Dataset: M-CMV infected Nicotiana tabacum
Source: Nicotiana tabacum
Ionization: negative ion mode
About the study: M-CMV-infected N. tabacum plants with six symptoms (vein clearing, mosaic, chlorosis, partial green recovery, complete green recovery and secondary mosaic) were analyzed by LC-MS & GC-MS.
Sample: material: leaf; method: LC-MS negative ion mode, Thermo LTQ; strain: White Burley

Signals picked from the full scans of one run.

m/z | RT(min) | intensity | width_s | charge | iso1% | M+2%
376.4 | 5.99 | 1.3e3 | 5 | - | - | -
541.7 | 5.99 | 1.2e3 | 2 | - | - | -
694.6 | 6.00 | 4.8e3 | 15 | - | - | -
904.2 | 6.00 | 3.1e3 | 10 | - | - | -
828.5 | 6.00 | 2.7e3 | 2 | - | - | -
553.2 | 6.00 | 2.0e3 | 3 | - | - | -
690.2 | 6.00 | 1.9e3 | 7 | - | - | -
713.0 | 6.00 | 1.3e3 | 7 | - | - | -
933.0 | 6.00 | 1.2e3 | 3 | - | - | -
885.7 | 6.01 | 5.1e3 | 4 | - | - | -
682.9 | 6.01 | 4.5e3 | 20 | 1 | 58 | -
352.8 | 6.01 | 4.1e3 | 2 | - | - | -
890.5 | 6.01 | 3.0e3 | 6 | - | - | -
465.0 | 6.01 | 2.6e3 | 18 | - | - | -
654.3 | 6.01 | 2.4e3 | 3 | - | - | -
170.2 | 6.01 | 2.1e3 | 4 | - | - | -
700.0 | 6.01 | 1.8e3 | 4 | - | - | -
704.7 | 6.01 | 1.7e3 | 7 | - | - | -
390.1 | 6.01 | 1.3e3 | 4 | - | - | -
398.4 | 6.02 | 6.1e3 | 4 | - | - | -
672.7 | 6.02 | 3.0e3 | 18 | - | - | -
769.8 | 6.02 | 2.7e3 | 6 | - | - | -
96.3 | 6.02 | 2.3e3 | 3 | - | - | -
894.1 | 6.02 | 2.0e3 | 7 | - | - | -
337.5 | 6.02 | 1.6e3 | 2 | - | - | -
796.7 | 6.02 | 1.2e3 | 4 | - | - | -
416.7 | 6.02 | 1.2e3 | 3 | - | - | -
233.3 | 6.02 | 1.1e3 | 6 | - | - | -
915.7 | 6.02 | 3.8e3 | 10 | - | - | -
666.2 | 6.02 | 3.4e3 | 2 | - | - | -
863.2 | 6.02 | 3.2e3 | 7 | - | - | -
425.5 | 6.02 | 2.7e3 | 5 | - | - | -
465.6 | 6.02 | 2.4e3 | 5 | - | - | -
730.9 | 6.02 | 2.1e3 | 11 | - | - | -
656.1 | 6.02 | 1.9e3 | 6 | - | - | -
415.4 | 6.02 | 1.1e3 | 6 | - | - | -
865.6 | 6.03 | 6.3e3 | 8 | - | - | -
805.6 | 6.03 | 5.5e3 | 3 | - | - | -
356.1 | 6.03 | 3.1e3 | 4 | - | - | -
703.2 | 6.03 | 2.7e3 | 6 | - | - | -
689.5 | 6.03 | 2.6e3 | 3 | - | - | -
810.1 | 6.03 | 2.2e3 | 8 | - | - | -
871.3 | 6.03 | 2.1e3 | 7 | - | - | -
624.9 | 6.03 | 1.9e3 | 12 | - | - | -
198.2 | 6.03 | 1.8e3 | 29 | - | - | -
437.6 | 6.04 | 3.8e3 | 9 | - | - | -
407.3 | 6.04 | 3.6e3 | 5 | - | - | -
420.6 | 6.04 | 3.5e3 | 20 | - | - | -
371.4 | 6.04 | 2.9e3 | 4 | - | - | -
692.9 | 6.04 | 2.8e3 | 3 | - | - | -
701.8 | 6.04 | 2.7e3 | 5 | - | - | -
479.8 | 6.04 | 2.5e3 | 2 | - | - | -
527.7 | 6.04 | 2.4e3 | 9 | - | - | -
699.6 | 6.04 | 2.2e3 | 13 | - | - | -
829.0 | 6.04 | 1.5e3 | 3 | - | - | -
611.0 | 6.05 | 4.1e3 | 4 | - | - | -
843.2 | 6.05 | 3.5e3 | 3 | - | - | -
877.6 | 6.05 | 2.7e3 | 3 | - | - | -
528.6 | 6.05 | 2.0e3 | 5 | - | - | -
763.9 | 6.05 | 1.7e3 | 3 | - | - | -
781.7 | 6.05 | 1.5e3 | 8 | - | - | -
485.6 | 6.05 | 1.4e3 | 3 | - | - | -
107.9 | 6.05 | 8.6e2 | 5 | - | - | -
678.7 | 6.05 | 4.3e3 | 14 | - | - | -
688.7 | 6.05 | 3.1e3 | 4 | - | - | -
767.8 | 6.05 | 8.4e2 | 6 | - | - | -
374.7 | 6.06 | 4.2e3 | 7 | - | - | -
501.6 | 6.06 | 3.7e3 | 3 | - | - | -
609.4 | 6.06 | 3.0e3 | 5 | - | - | -
407.8 | 6.06 | 2.7e3 | 10 | - | - | -
623.8 | 6.06 | 2.5e3 | 5 | - | - | -
686.9 | 6.06 | 2.4e3 | 7 | - | - | -
197.2 | 6.06 | 1.9e3 | 18 | - | - | -
111.0 | 6.06 | 1.8e3 | 3 | - | - | -
801.8 | 6.06 | 1.6e3 | 5 | - | - | -
383.6 | 6.07 | 5.7e3 | 3 | - | - | -
888.2 | 6.07 | 5.7e3 | 23 | - | - | -
802.6 | 6.07 | 3.5e3 | 7 | - | - | -
695.4 | 6.07 | 3.5e3 | 10 | - | - | -
626.7 | 6.07 | 2.1e3 | 2 | - | - | -
605.9 | 6.07 | 2.1e3 | 5 | - | - | -
568.8 | 6.07 | 1.6e3 | 7 | - | - | -
708.5 | 6.07 | 1.6e3 | 4 | - | - | -
211.2 | 6.07 | 1.5e3 | 10 | - | - | -
209.2 | 6.07 | 1.4e3 | 9 | - | - | -
412.3 | 6.07 | 1.3e3 | 2 | - | - | -
265.3 | 6.07 | 1.1e3 | 4 | - | - | -
714.7 | 6.08 | 5.3e3 | 12 | 1 | 64 | -
803.8 | 6.08 | 4.3e3 | 12 | - | - | -
671.6 | 6.08 | 4.1e3 | 13 | - | - | -
652.9 | 6.08 | 3.8e3 | 2 | - | - | -
872.6 | 6.08 | 3.2e3 | 3 | - | - | -
736.6 | 6.08 | 3.0e3 | 3 | - | - | -
725.7 | 6.08 | 2.1e3 | 13 | - | - | -
431.5 | 6.08 | 2.0e3 | 4 | - | - | -
890.2 | 6.08 | 2.0e3 | 3 | - | - | -
942.0 | 6.08 | 1.6e3 | 9 | - | - | -
280.4 | 6.08 | 1.4e3 | 6 | - | - | -
523.5 | 6.08 | 1.3e3 | 3 | - | - | -
429.3 | 6.08 | 1.3e3 | 11 | - | - | -
633.8 | 6.08 | 6.4e3 | 14 | - | - | -
788.3 | 6.08 | 5.7e3 | 7 | - | - | -
737.7 | 6.08 | 2.6e3 | 2 | - | - | -
389.5 | 6.08 | 2.2e3 | 3 | - | - | -
382.9 | 6.08 | 2.1e3 | 4 | - | - | -
235.2 | 6.08 | 1.5e3 | 9 | - | - | -
215.2 | 6.08 | 1.4e3 | 17 | - | - | -
555.6 | 6.08 | 1.2e3 | 6 | - | - | -
529.7 | 6.08 | 1.1e3 | 4 | - | - | -
365.7 | 6.08 | 1.0e3 | 4 | - | - | -
809.3 | 6.09 | 5.0e3 | 14 | - | - | -
748.6 | 6.09 | 3.4e3 | 14 | - | - | -
607.7 | 6.09 | 2.9e3 | 10 | - | - | -
693.2 | 6.09 | 2.5e3 | 7 | - | - | -
364.6 | 6.09 | 2.5e3 | 4 | - | - | -
250.4 | 6.09 | 2.4e3 | 4 | - | - | -
930.0 | 6.09 | 2.1e3 | 16 | - | - | -
871.5 | 6.09 | 2.0e3 | 3 | - | - | -
590.0 | 6.09 | 1.6e3 | 10 | - | - | -
451.6 | 6.09 | 1.6e3 | 6 | - | - | -
625.8 | 6.09 | 1.5e3 | 5 | - | - | -
743.7 | 6.10 | 4.6e3 | 12 | - | - | -
700.8 | 6.10 | 3.7e3 | 7 | - | - | -
640.0 | 6.10 | 3.2e3 | 3 | - | - | -
869.7 | 6.10 | 2.8e3 | 6 | - | - | -
684.9 | 6.10 | 2.7e3 | 3 | 1 | 67 | -
910.3 | 6.10 | 2.3e3 | 9 | - | - | -
474.6 | 6.10 | 2.0e3 | 11 | - | - | -
799.8 | 6.10 | 1.5e3 | 5 | - | - | -
747.7 | 6.10 | 1.5e3 | 6 | - | - | -
522.7 | 6.10 | 1.1e3 | 5 | - | - | -
749.9 | 6.10 | 5.4e3 | 3 | - | - | -
842.0 | 6.10 | 4.8e3 | 1 | - | - | -
395.7 | 6.10 | 3.8e3 | 6 | - | - | -
381.5 | 6.10 | 3.1e3 | 6 | - | - | -
916.8 | 6.10 | 2.5e3 | 9 | - | - | -
931.0 | 6.10 | 2.1e3 | 4 | - | - | -
94.0 | 6.10 | 1.9e3 | 5 | - | - | -
462.7 | 6.10 | 1.8e3 | 4 | - | - | -
85.0 | 6.10 | 1.6e3 | 24 | - | - | -
796.7 | 6.10 | 1.6e3 | 5 | - | - | -
770.8 | 6.11 | 4.9e3 | 3 | 1 | 46 | -
788.5 | 6.11 | 4.8e3 | 6 | - | - | -
567.8 | 6.11 | 4.4e3 | 14 | - | - | -
350.7 | 6.11 | 3.0e3 | 2 | - | - | -
850.4 | 6.11 | 2.5e3 | 13 | - | - | -
766.7 | 6.11 | 2.5e3 | 4 | - | - | -
354.4 | 6.11 | 2.2e3 | 7 | - | - | -
810.8 | 6.11 | 2.2e3 | 2 | - | - | -
565.7 | 6.11 | 2.1e3 | 11 | - | - | -
916.0 | 6.11 | 1.9e3 | 4 | - | - | -
506.4 | 6.12 | 4.5e3 | 3 | 1 | 51 | -
843.8 | 6.12 | 4.0e3 | 2 | - | - | -
400.2 | 6.12 | 3.9e3 | 5 | - | - | -
396.6 | 6.12 | 2.6e3 | 4 | - | - | -
392.5 | 6.12 | 2.1e3 | 3 | - | - | -
349.6 | 6.12 | 1.7e3 | 4 | - | - | -
209.2 | 6.12 | 1.7e3 | 4 | - | - | -
415.5 | 6.12 | 1.6e3 | 5 | - | - | -
207.2 | 6.12 | 1.2e3 | 2 | - | - | -
92.1 | 6.12 | 6.0e3 | 3 | - | - | -
389.3 | 6.12 | 3.9e3 | 3 | - | - | -
683.0 | 6.12 | 3.0e3 | 7 | - | - | -
695.0 | 6.12 | 3.0e3 | 4 | - | - | -
894.1 | 6.12 | 2.9e3 | 4 | - | - | -
631.8 | 6.12 | 2.1e3 | 4 | - | - | -
464.6 | 6.12 | 2.0e3 | 2 | - | - | -
326.6 | 6.12 | 1.6e3 | 5 | - | - | -
814.6 | 6.12 | 1.1e3 | 4 | - | - | -
857.5 | 6.13 | 5.0e3 | 3 | - | - | -
367.5 | 6.13 | 3.8e3 | 3 | - | - | -
695.9 | 6.13 | 2.5e3 | 11 | - | - | -
864.1 | 6.13 | 2.4e3 | 3 | - | - | -
871.3 | 6.13 | 2.4e3 | 2 | - | - | -
479.5 | 6.13 | 2.2e3 | 5 | - | - | -
421.6 | 6.13 | 1.6e3 | 4 | - | - | -
440.9 | 6.13 | 1.5e3 | 3 | - | - | -
488.8 | 6.13 | 1.3e3 | 6 | - | - | -
606.9 | 6.14 | 4.9e3 | 9 | 1 | 63 | -
802.6 | 6.14 | 3.7e3 | 7 | - | - | -
343.5 | 6.14 | 3.1e3 | 14 | - | - | -
553.4 | 6.14 | 2.5e3 | 8 | - | - | -
798.8 | 6.14 | 1.9e3 | 10 | - | - | -
271.3 | 6.14 | 1.9e3 | 24 | - | - | -
200.2 | 6.14 | 1.7e3 | 3 | - | - | -
571.7 | 6.14 | 1.6e3 | 5 | - | - | -
223.2 | 6.14 | 1.5e3 | 14 | - | - | -
605.2 | 6.14 | 1.4e3 | 3 | - | - | -
740.9 | 6.14 | 1.4e3 | 8 | - | - | -
613.4 | 6.14 | 1.1e3 | 4 | - | - | -
886.4 | 6.15 | 5.7e3 | 4 | - | - | -
745.7 | 6.15 | 5.4e3 | 15 | 1 | 42 | -
134.1 | 6.15 | 4.5e3 | 42 | - | - | -
397.6 | 6.15 | 3.1e3 | 10 | - | - | -
411.6 | 6.15 | 3.0e3 | 5 | 1 | 37 | -
930.3 | 6.15 | 2.3e3 | 11 | - | - | -
452.7 | 6.15 | 2.2e3 | 2 | - | - | -
529.7 | 6.15 | 1.6e3 | 5 | - | - | -
249.3 | 6.15 | 1.3e3 | 9 | - | - | -
787.9 | 6.15 | 3.3e3 | 7 | - | - | -
675.8 | 6.15 | 2.4e3 | 8 | - | - | -
294.5 | 6.15 | 1.8e3 | 4 | - | - | -
515.6 | 6.15 | 9.1e2 | 6 | - | - | -
656.7 | 6.16 | 3.8e3 | 4 | - | - | -
691.2 | 6.16 | 3.0e3 | 6 | 1 | 70 | -
932.0 | 6.16 | 2.7e3 | 1 | - | - | -
609.8 | 6.16 | 2.7e3 | 6 | - | - | -
689.9 | 6.16 | 2.6e3 | 8 | - | - | -
721.8 | 6.16 | 2.4e3 | 3 | - | - | -
711.6 | 6.16 | 2.3e3 | 14 | - | - | -
699.6 | 6.16 | 2.3e3 | 6 | - | - | -
625.2 | 6.16 | 2.3e3 | 6 | - | - | -
824.4 | 6.16 | 1.6e3 | 6 | - | - | -
453.6 | 6.16 | 1.4e3 | 4 | - | - | -
614.7 | 6.16 | 1.3e3 | 5 | - | - | -
265.2 | 6.16 | 1.3e3 | 3 | - | - | -
387.5 | 6.16 | 1.2e3 | 7 | - | - | -
816.4 | 6.17 | 3.0e3 | 12 | - | - | -
793.5 | 6.17 | 2.9e3 | 2 | - | - | -
656.2 | 6.17 | 2.7e3 | 5 | - | - | -
577.7 | 6.17 | 2.7e3 | 3 | - | - | -
371.1 | 6.17 | 2.3e3 | 3 | - | - | -
910.1 | 6.17 | 2.1e3 | 6 | - | - | -
612.3 | 6.17 | 2.0e3 | 5 | - | - | -
225.2 | 6.17 | 1.4e3 | 9 | - | - | -
943.1 | 6.17 | 1.3e3 | 6 | - | - | -
391.3 | 6.17 | 1.0e3 | 4 | - | - | -
778.6 | 6.18 | 5.5e3 | 9 | 1 | 50 | -
682.7 | 6.18 | 3.7e3 | 6 | 1 | 59 | -
916.6 | 6.18 | 3.7e3 | 4 | - | - | -
863.3 | 6.18 | 3.5e3 | 9 | 1 | 52 | -
693.3 | 6.18 | 3.4e3 | 5 | - | - | -
652.9 | 6.18 | 3.2e3 | 8 | - | - | -
388.8 | 6.18 | 2.4e3 | 12 | - | - | -
630.7 | 6.18 | 2.3e3 | 7 | - | - | -
780.8 | 6.18 | 2.2e3 | 8 | - | - | -
763.7 | 6.18 | 2.1e3 | 7 | - | - | -
931.1 | 6.18 | 2.0e3 | 3 | - | - | -
704.2 | 6.18 | 2.0e3 | 5 | - | - | -
493.5 | 6.18 | 1.9e3 | 5 | - | - | -
277.4 | 6.18 | 1.7e3 | 14 | - | - | -
433.7 | 6.18 | 1.6e3 | 8 | - | - | -
907.4 | 6.18 | 1.2e3 | 6 | - | - | -
395.1 | 6.18 | 1.1e3 | 6 | - | - | -
616.8 | 6.18 | 5.7e3 | 13 | - | - | -
774.8 | 6.18 | 5.6e3 | 17 | - | - | -
883.2 | 6.18 | 5.2e3 | 5 | - | - | -
805.6 | 6.18 | 5.1e3 | 10 | - | - | -
617.9 | 6.18 | 4.2e3 | 4 | - | - | -
642.8 | 6.18 | 3.9e3 | 18 | - | - | -
314.4 | 6.18 | 2.4e3 | 4 | - | - | -
623.9 | 6.18 | 2.3e3 | 6 | - | - | -
654.9 | 6.18 | 2.3e3 | 7 | - | - | -
687.4 | 6.18 | 2.2e3 | 3 | - | - | -
629.2 | 6.18 | 2.1e3 | 8 | - | - | -
627.5 | 6.18 | 2.1e3 | 4 | - | - | -
929.5 | 6.18 | 1.9e3 | 2 | - | - | -
734.9 | 6.18 | 1.7e3 | 9 | 1 | 70 | -
707.5 | 6.18 | 1.3e3 | 6 | - | - | -
568.8 | 6.18 | 1.2e3 | 6 | - | - | -
215.1 | 6.18 | 1.0e3 | 16 | - | - | -
852.7 | 6.18 | 9.9e2 | 3 | - | - | -
822.4 | 6.19 | 6.5e3 | 22 | - | - | -
639.6 | 6.19 | 6.3e3 | 24 | - | - | -
505.8 | 6.19 | 6.1e3 | 4 | - | - | -
641.7 | 6.19 | 4.2e3 | 5 | - | - | -
356.0 | 6.19 | 4.0e3 | 3 | - | - | -
688.8 | 6.19 | 2.4e3 | 7 | - | - | -
523.6 | 6.19 | 2.0e3 | 7 | - | - | -
733.9 | 6.19 | 1.6e3 | 8 | - | - | -
658.0 | 6.19 | 1.3e3 | 3 | - | - | -
971.8 | 6.19 | 8.2e2 | 6 | - | - | -
886.2 | 6.20 | 4.8e3 | 5 | - | - | -
608.9 | 6.20 | 4.5e3 | 4 | - | - | -
795.4 | 6.20 | 4.4e3 | 6 | 1 | 56 | -
681.1 | 6.20 | 3.7e3 | 9 | - | - | -
670.9 | 6.20 | 3.6e3 | 5 | - | - | -
717.0 | 6.20 | 3.0e3 | 4 | - | - | -
657.7 | 6.20 | 2.6e3 | 9 | - | - | -
341.7 | 6.20 | 2.5e3 | 3 | - | - | -
626.3 | 6.20 | 2.4e3 | 3 | - | - | -
698.7 | 6.20 | 2.3e3 | 18 | - | - | -
464.4 | 6.20 | 2.1e3 | 6 | - | - | -
463.6 | 6.20 | 1.8e3 | 4 | - | - | -
941.9 | 6.20 | 1.7e3 | 7 | - | - | -
554.5 | 6.20 | 1.0e3 | 5 | - | - | -
196.1 | 6.20 | 7.4e2 | 4 | - | - | -
622.8 | 6.21 | 6.2e3 | 9 | - | - | -
901.9 | 6.21 | 5.5e3 | 7 | - | - | -
793.9 | 6.21 | 5.0e3 | 4 | - | - | -
680.7 | 6.21 | 4.0e3 | 5 | - | - | -
665.9 | 6.21 | 3.9e3 | 3 | - | - | -
595.6 | 6.21 | 3.8e3 | 8 | - | - | -
696.9 | 6.21 | 3.2e3 | 5 | - | - | -
653.9 | 6.21 | 3.0e3 | 3 | - | - | -
590.8 | 6.21 | 3.0e3 | 19 | - | - | -
909.3 | 6.21 | 1.8e3 | 4 | - | - | -
579.7 | 6.21 | 1.5e3 | 7 | - | - | -
191.1 | 6.21 | 1.3e3 | 26 | - | - | -
876.8 | 6.21 | 4.6e3 | 7 | - | - | -
710.6 | 6.21 | 3.3e3 | 4 | - | - | -
872.3 | 6.21 | 3.3e3 | 7 | - | - | -
392.9 | 6.21 | 3.0e3 | 9 | - | - | -
327.5 | 6.21 | 3.0e3 | 4 | - | - | -
890.5 | 6.21 | 2.8e3 | 4 | - | - | -
310.7 | 6.21 | 2.8e3 | 2 | - | - | -
736.8 | 6.21 | 2.7e3 | 4 | - | - | -
655.7 | 6.21 | 2.3e3 | 8 | - | - | -
684.0 | 6.21 | 2.3e3 | 12 | - | - | -
676.8 | 6.21 | 2.2e3 | 3 | - | - | -
162.1 | 6.21 | 2.2e3 | 3 | - | - | -
687.8 | 6.21 | 2.2e3 | 5 | - | - | -
696.4 | 6.21 | 2.1e3 | 4 | - | - | -
198.1 | 6.21 | 2.0e3 | 20 | - | - | -
303.4 | 6.21 | 1.9e3 | 4 | - | - | -
550.7 | 6.21 | 1.8e3 | 1 | - | - | -
585.5 | 6.21 | 1.8e3 | 4 | - | - | -
338.8 | 6.21 | 1.5e3 | 3 | - | - | -
449.6 | 6.21 | 1.4e3 | 3 | - | - | -
551.6 | 6.21 | 1.3e3 | 5 | - | - | -
704.8 | 6.21 | 1.2e3 | 3 | - | - | -
494.5 | 6.21 | 1.0e3 | 3 | - | - | -
237.2 | 6.21 | 9.1e2 | 6 | - | - | -
371.5 | 6.22 | 5.8e3 | 3 | - | - | -
506.4 | 6.22 | 5.8e3 | 3 | 1 | 49 | -
870.3 | 6.22 | 4.7e3 | 12 | 1 | 66 | -
610.8 | 6.22 | 3.7e3 | 3 | - | - | -
399.7 | 6.22 | 3.2e3 | 4 | - | - | -
352.9 | 6.22 | 3.0e3 | 7 | - | - | -
381.5 | 6.22 | 2.8e3 | 3 | - | - | -
823.5 | 6.22 | 2.8e3 | 5 | - | - | -
788.7 | 6.22 | 2.6e3 | 4 | - | - | -
809.8 | 6.22 | 2.3e3 | 3 | - | - | -
168.1 | 6.22 | 1.9e3 | 29 | - | - | -
675.9 | 6.22 | 1.8e3 | 3 | - | - | -
370.6 | 6.22 | 1.6e3 | 4 | - | - | -
624.8 | 6.22 | 1.5e3 | 3 | - | - | -
580.9 | 6.22 | 1.5e3 | 4 | - | - | -
402.1 | 6.22 | 1.3e3 | 2 | - | - | -
583.1 | 6.22 | 1.2e3 | 6 | - | - | -
349.4 | 6.22 | 1.1e3 | 9 | - | - | -
806.4 | 6.23 | 6.0e3 | 4 | 1 | 52 | -
775.8 | 6.23 | 4.9e3 | 11 | - | - | -
680.1 | 6.23 | 3.1e3 | 6 | - | - | -
337.6 | 6.23 | 2.8e3 | 2 | - | - | -
465.0 | 6.23 | 2.8e3 | 6 | - | - | -
594.8 | 6.23 | 2.5e3 | 5 | - | - | -
386.9 | 6.23 | 1.7e3 | 4 | - | - | -
894.4 | 6.23 | 1.7e3 | 7 | 1 | 74 | -
305.4 | 6.23 | 1.2e3 | 3 | - | - | -
389.6 | 6.23 | 8.4e2 | 2 | - | - | -
842.2 | 6.24 | 6.2e3 | 4 | 1 | 60 | -
902.9 | 6.24 | 3.7e3 | 21 | 1 | 76 | -
505.4 | 6.24 | 3.1e3 | 7 | - | - | -
182.1 | 6.24 | 2.1e3 | 16 | - | - | -
142.0 | 6.24 | 2.1e3 | 3 | - | - | -
829.3 | 6.24 | 2.1e3 | 3 | - | - | -
931.4 | 6.24 | 1.7e3 | 2 | - | - | -
854.3 | 6.24 | 1.6e3 | 9 | - | - | -
704.1 | 6.24 | 1.3e3 | 3 | - | - | -
804.5 | 6.24 | 5.4e3 | 9 | - | - | -
816.6 | 6.24 | 3.6e3 | 3 | - | - | -
901.4 | 6.24 | 3.5e3 | 13 | - | - | -
768.7 | 6.24 | 2.5e3 | 9 | - | - | -
809.3 | 6.24 | 2.4e3 | 3 | - | - | -
828.2 | 6.24 | 2.1e3 | 6 | - | - | -
904.9 | 6.24 | 1.9e3 | 6 | - | - | -
829.7 | 6.24 | 1.7e3 | 5 | - | - | -
932.0 | 6.24 | 1.1e3 | 4 | - | - | -
154.1 | 6.24 | 1.0e3 | 18 | - | - | -
392.2 | 6.25 | 2.8e3 | 8 | - | - | -
780.4 | 6.25 | 2.4e3 | 6 | - | - | -
925.9 | 6.25 | 1.9e3 | 3 | 1 | 45 | -
250.3 | 6.25 | 1.5e3 | 8 | - | - | -
916.2 | 6.25 | 1.3e3 | 3 | - | - | -
195.1 | 6.25 | 1.2e3 | 23 | - | - | -
878.8 | 6.25 | 1.0e3 | 3 | - | - | -
825.6 | 6.25 | 9.0e2 | 2 | - | - | -
929.4 | 6.26 | 1.8e3 | 4 | - | - | -
928.0 | 6.26 | 8.1e2 | 2 | - | - | -
944.7 | 6.26 | 7.3e2 | 3 | - | - | -
254.5 | 6.27 | 6.1e3 | 17 | - | - | -
243.1 | 6.27 | 2.5e3 | 16 | - | - | -
827.5 | 6.27 | 7.2e2 | 4 | - | - | -
188.0 | 6.28 | 1.5e3 | 6 | - | - | -
910.9 | 6.28 | 7.4e2 | 3 | - | - | -
866.4 | 6.28 | 2.0e3 | 6 | - | - | -
312.4 | 6.29 | 9.9e2 | 3 | - | - | -
209.1 | 6.29 | 9.8e2 | 20 | - | - | -
875.4 | 6.29 | 8.8e2 | 1 | - | - | -
851.6 | 6.29 | 7.1e2 | 4 | - | - | -
873.3 | 6.30 | 1.7e3 | 2 | - | - | -
300.4 | 6.30 | 8.7e2 | 6 | - | - | -
356.7 | 6.31 | 2.7e3 | 5 | - | - | -
314.4 | 6.31 | 1.0e3 | 4 | - | - | -
286.8 | 6.31 | 9.4e2 | 9 | - | - | -
320.7 | 6.31 | 7.2e2 | 12 | - | - | -
371.9 | 6.31 | 7.1e2 | 4 | - | - | -
228.8 | 6.32 | 6.3e3 | 10 | - | - | -
264.7 | 6.32 | 1.6e3 | 9 | - | - | -
